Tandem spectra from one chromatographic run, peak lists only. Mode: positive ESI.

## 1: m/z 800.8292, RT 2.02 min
{"mz_array": [280.098,345.077,410.156,540.213,605.196],
 "intensity_array": [100.0,12.6,7.9,25.3,4.1]}

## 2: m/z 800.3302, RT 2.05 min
{"mz_array": [280.098,283.106,410.155,540.213],
 "intensity_array": [100.0,6.9,10.3,21.6]}

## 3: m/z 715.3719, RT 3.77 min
{"mz_array": [84.961,267.103,295.097,313.108,331.118,505.233,523.243],
 "intensity_array": [4.6,5.6,95.9,100.0,50.0,58.1,20.3]}

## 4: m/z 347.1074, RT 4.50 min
{"mz_array": [96.055,139.085,199.025,227.020,261.007,347.106],
 "intensity_array": [1.6,16.4,6.1,4.5,13.0,100.0]}

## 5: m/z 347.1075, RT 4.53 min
{"mz_array": [122.057,139.085,199.025,227.020,261.007,347.107],
 "intensity_array": [1.8,16.5,7.5,5.1,13.6,100.0]}

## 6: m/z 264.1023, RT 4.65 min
{"mz_array": [91.054,134.046,182.050,217.077,219.090,262.098,264.102],
 "intensity_array": [11.4,6.8,17.8,30.2,11.9,100.0,99.5]}

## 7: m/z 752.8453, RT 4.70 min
{"mz_array": [264.102,386.162,508.222],
 "intensity_array": [100.0,12.9,14.6]}

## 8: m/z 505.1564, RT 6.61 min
{"mz_array": [123.066,181.032,215.020,230.116,261.098,291.145,292.148,505.158],
 "intensity_array": [9.1,7.8,12.6,4.1,4.6,100.0,15.0,5.8]}

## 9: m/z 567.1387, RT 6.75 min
{"mz_array": [123.066,201.004,214.984,230.006,243.968,258.993,261.979,277.002,291.145,567.139],
 "intensity_array": [5.8,4.1,4.2,4.5,29.9,7.0,5.1,48.1,100.0,43.0]}

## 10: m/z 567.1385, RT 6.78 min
{"mz_array": [123.066,243.968,244.973,258.992,261.979,277.002,278.005,291.145,292.148,567.140],
 "intensity_array": [4.4,38.1,6.3,8.1,5.7,63.2,7.8,100.0,14.7,42.3]}

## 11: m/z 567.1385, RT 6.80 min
{"mz_array": [123.066,243.968,244.971,258.991,261.979,277.001,278.004,291.145,292.148,567.139],
 "intensity_array": [4.7,41.6,6.1,7.8,6.2,64.6,7.5,100.0,14.6,42.1]}

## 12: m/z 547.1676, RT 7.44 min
{"mz_array": [123.067,181.086,199.025,211.997,227.020,261.007,291.145,347.063,363.040,474.141,547.168],
 "intensity_array": [6.3,29.8,27.7,10.9,26.0,44.2,100.0,10.0,11.6,9.9,16.3]}

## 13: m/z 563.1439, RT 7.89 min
{"mz_array": [181.086,232.098,300.029,332.994,363.041,531.120,563.144],
 "intensity_array": [88.6,14.6,12.2,5.0,72.6,10.2,100.0]}

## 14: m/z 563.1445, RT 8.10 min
{"mz_array": [181.086,232.097,300.030,332.994,363.041,531.120,563.146],
 "intensity_array": [82.9,13.6,15.6,5.0,75.9,11.9,100.0]}

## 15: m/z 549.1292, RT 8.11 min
{"mz_array": [123.067,199.025,230.997,291.146,359.135,441.104,455.138,469.101,501.071,531.119,547.114,549.129],
 "intensity_array": [2.1,8.1,23.5,22.6,3.7,4.4,4.7,5.9,11.7,10.4,7.3,100.0]}

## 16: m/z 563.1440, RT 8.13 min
{"mz_array": [181.086,232.097,300.030,332.994,348.017,363.041,531.120,533.102,563.145],
 "intensity_array": [85.3,16.2,14.3,3.7,3.7,76.6,11.7,3.6,100.0]}

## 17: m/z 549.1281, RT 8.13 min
{"mz_array": [203.003,230.997,291.145,341.125,359.135,413.129,427.145,441.105,455.135,469.100,473.077,483.115,487.108,501.072,515.088,531.118,547.113,549.129],
 "intensity_array": [2.4,12.6,4.8,2.7,3.3,2.5,3.6,4.6,4.0,7.7,5.7,2.3,4.9,13.5,2.4,11.5,6.1,100.0]}

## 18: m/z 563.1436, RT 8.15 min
{"mz_array": [181.086,232.097,300.029,332.994,363.040,531.118,533.106,563.144],
 "intensity_array": [86.4,15.9,15.1,3.6,78.8,12.0,3.5,100.0]}

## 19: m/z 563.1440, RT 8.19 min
{"mz_array": [181.086,182.090,232.097,300.030,332.993,348.017,363.040,364.043,517.104,531.119,533.105,563.145],
 "intensity_array": [54.0,6.0,11.9,13.3,3.9,3.0,66.2,14.4,2.8,14.0,4.3,100.0]}

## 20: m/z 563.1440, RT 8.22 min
{"mz_array": [181.086,182.089,232.097,300.029,332.993,348.017,363.040,364.043,517.103,531.119,533.104,563.145],
 "intensity_array": [56.3,6.5,12.2,13.4,4.0,3.1,67.6,14.3,2.8,14.5,4.2,100.0]}

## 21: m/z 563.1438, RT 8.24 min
{"mz_array": [181.086,182.089,232.097,300.029,332.994,348.017,363.040,364.043,531.119,533.105,563.145],
 "intensity_array": [61.7,6.5,12.6,13.5,4.4,3.2,72.0,14.7,14.0,4.2,100.0]}

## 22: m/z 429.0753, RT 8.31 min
{"mz_array": [169.076,199.024,211.996,227.020,245.984,261.007,429.075],
 "intensity_array": [100.0,39.4,21.9,23.9,14.0,62.4,29.2]}

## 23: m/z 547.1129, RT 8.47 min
{"mz_array": [434.159,439.142,467.139,485.094,500.118,547.114],
 "intensity_array": [36.0,4.3,100.0,10.9,17.1,83.0]}

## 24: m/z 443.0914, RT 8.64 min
{"mz_array": [183.092,184.095,199.025,211.996,227.019,245.984,261.007,443.091],
 "intensity_array": [100.0,10.9,34.4,20.2,21.3,14.9,76.1,16.1]}

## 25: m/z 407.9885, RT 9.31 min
{"mz_array": [106.999,255.992,267.994,283.987,299.965,301.998,314.988,327.960,345.970,360.993],
 "intensity_array": [74.4,46.3,12.3,25.6,56.3,25.5,11.3,19.9,25.2,100.0]}

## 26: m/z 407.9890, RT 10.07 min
{"mz_array": [106.999,208.998,222.005,255.992,267.993,282.008,299.964,313.980,327.960,359.985],
 "intensity_array": [100.0,4.9,17.4,43.3,6.7,16.5,24.0,23.9,7.4,52.0]}

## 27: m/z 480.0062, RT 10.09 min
{"mz_array": [294.996,432.002,434.000,461.995,480.006],
 "intensity_array": [6.4,28.6,31.3,5.6,100.0]}

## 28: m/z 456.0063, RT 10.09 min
{"mz_array": [149.048,273.925,374.013,375.022,375.975,393.987,408.002,425.960,456.006],
 "intensity_array": [4.1,5.7,8.1,3.7,3.7,12.0,10.4,10.7,100.0]}

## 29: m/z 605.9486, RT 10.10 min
{"mz_array": [311.962,316.978,460.961],
 "intensity_array": [100.0,15.9,13.0]}

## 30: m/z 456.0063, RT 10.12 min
{"mz_array": [149.048,356.005,374.017,376.033,393.989,408.004,425.960,456.007],
 "intensity_array": [4.5,4.3,9.8,6.2,11.5,7.5,12.1,100.0]}

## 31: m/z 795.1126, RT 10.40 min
{"mz_array": [276.949,278.945,504.975,795.112],
 "intensity_array": [100.0,13.0,5.1,26.4]}

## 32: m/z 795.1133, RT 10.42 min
{"mz_array": [276.949,278.944,795.115],
 "intensity_array": [100.0,11.2,27.4]}

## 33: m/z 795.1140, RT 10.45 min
{"mz_array": [276.949,278.945,291.147,795.115],
 "intensity_array": [100.0,13.0,4.7,26.0]}

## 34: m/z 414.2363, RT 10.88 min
{"mz_array": [119.086,135.081,396.226,414.236],
 "intensity_array": [55.6,5.1,20.8,100.0]}

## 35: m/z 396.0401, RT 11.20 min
{"mz_array": [170.023,203.002,230.997,258.992],
 "intensity_array": [5.3,26.4,100.0,17.2]}

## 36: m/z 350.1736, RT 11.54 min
{"mz_array": [81.070,124.113,136.053,138.050,256.155,350.173],
 "intensity_array": [4.3,42.7,100.0,19.9,8.2,40.0]}

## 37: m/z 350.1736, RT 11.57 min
{"mz_array": [124.113,136.053,138.050,289.980,302.987,350.174],
 "intensity_array": [44.8,100.0,20.1,18.3,4.3,42.6]}

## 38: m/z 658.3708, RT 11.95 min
{"mz_array": [70.029,95.087,138.092,207.113,276.135,348.253,388.249,452.265,658.370],
 "intensity_array": [34.7,4.6,44.0,100.0,23.8,8.0,5.9,57.7,10.8]}

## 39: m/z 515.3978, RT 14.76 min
{"mz_array": [85.102,112.029,131.002,231.144,240.150,295.195,313.206,350.258,387.243,515.395],
 "intensity_array": [6.0,29.3,13.5,39.6,6.6,16.7,13.4,100.0,19.4,38.8]}

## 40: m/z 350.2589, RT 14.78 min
{"mz_array": [85.102,112.029,131.002,231.143,295.194,313.206,350.257],
 "intensity_array": [5.8,16.8,51.2,10.9,37.5,22.2,100.0]}

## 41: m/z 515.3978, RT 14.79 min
{"mz_array": [95.086,112.028,131.002,223.049,231.143,295.194,313.205,331.215,350.257,387.241,515.394],
 "intensity_array": [5.2,26.3,17.3,24.7,39.1,20.8,13.8,9.3,100.0,19.8,40.4]}

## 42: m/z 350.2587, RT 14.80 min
{"mz_array": [95.085,131.002,223.048,295.194,350.257],
 "intensity_array": [6.1,51.0,13.8,31.1,100.0]}

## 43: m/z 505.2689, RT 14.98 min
{"mz_array": [124.113,136.053,138.050,505.268],
 "intensity_array": [23.7,100.0,15.1,32.8]}

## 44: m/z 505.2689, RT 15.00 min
{"mz_array": [124.113,136.053,138.050,505.268],
 "intensity_array": [25.1,100.0,16.8,32.8]}

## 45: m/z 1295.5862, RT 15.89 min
{"mz_array": [637.304,659.286,660.289,974.942,977.934,1293.078,1294.084,1295.583],
 "intensity_array": [11.2,100.0,35.1,4.4,13.8,16.3,9.0,43.3]}

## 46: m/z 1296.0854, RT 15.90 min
{"mz_array": [637.305,659.287,660.291,661.293,977.936,1293.591,1294.098],
 "intensity_array": [7.5,100.0,36.7,7.9,18.5,6.2,4.2]}

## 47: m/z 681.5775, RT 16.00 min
{"mz_array": [115.087,237.221,352.284,681.574],
 "intensity_array": [100.0,5.3,16.0,73.9]}

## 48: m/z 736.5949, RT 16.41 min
{"mz_array": [378.290,381.298,557.943,563.503],
 "intensity_array": [19.4,100.0,7.1,27.0]}

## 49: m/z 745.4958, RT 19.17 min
{"mz_array": [85.101,195.003,551.504,745.497],
 "intensity_array": [4.7,100.0,6.5,54.7]}

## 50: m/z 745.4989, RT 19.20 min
{"mz_array": [95.086,195.003,745.496],
 "intensity_array": [5.2,100.0,57.1]}

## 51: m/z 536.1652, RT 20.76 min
{"mz_array": [73.047,147.066,149.045,167.057,221.085,223.064,225.043,265.022,281.052,299.062,326.967,341.018,344.977,359.029,415.037,503.108,519.139,536.165],
 "intensity_array": [25.1,43.9,36.8,7.2,12.1,6.9,8.7,5.2,100.0,63.4,13.4,6.3,8.2,4.1,9.7,31.5,19.8,16.6]}

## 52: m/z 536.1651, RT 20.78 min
{"mz_array": [73.047,147.066,149.046,207.034,221.086,223.065,225.044,265.020,281.052,299.063,326.967,341.019,344.977,359.030,415.038,503.109,519.139,536.166],
 "intensity_array": [27.7,46.9,33.3,7.9,12.3,7.4,7.9,5.9,100.0,57.6,13.8,6.2,9.9,4.7,7.5,25.5,15.8,15.4]}

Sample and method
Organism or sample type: Burkholderia cenocepacia
Instrument: impact II
This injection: extract: ethyl acetate liquid-liquid; strain: J2315; medium: LB; dose: 30 uM; time: 24 h
Title: Burkholderia trimethoprim SCFM2vsLB
Accession: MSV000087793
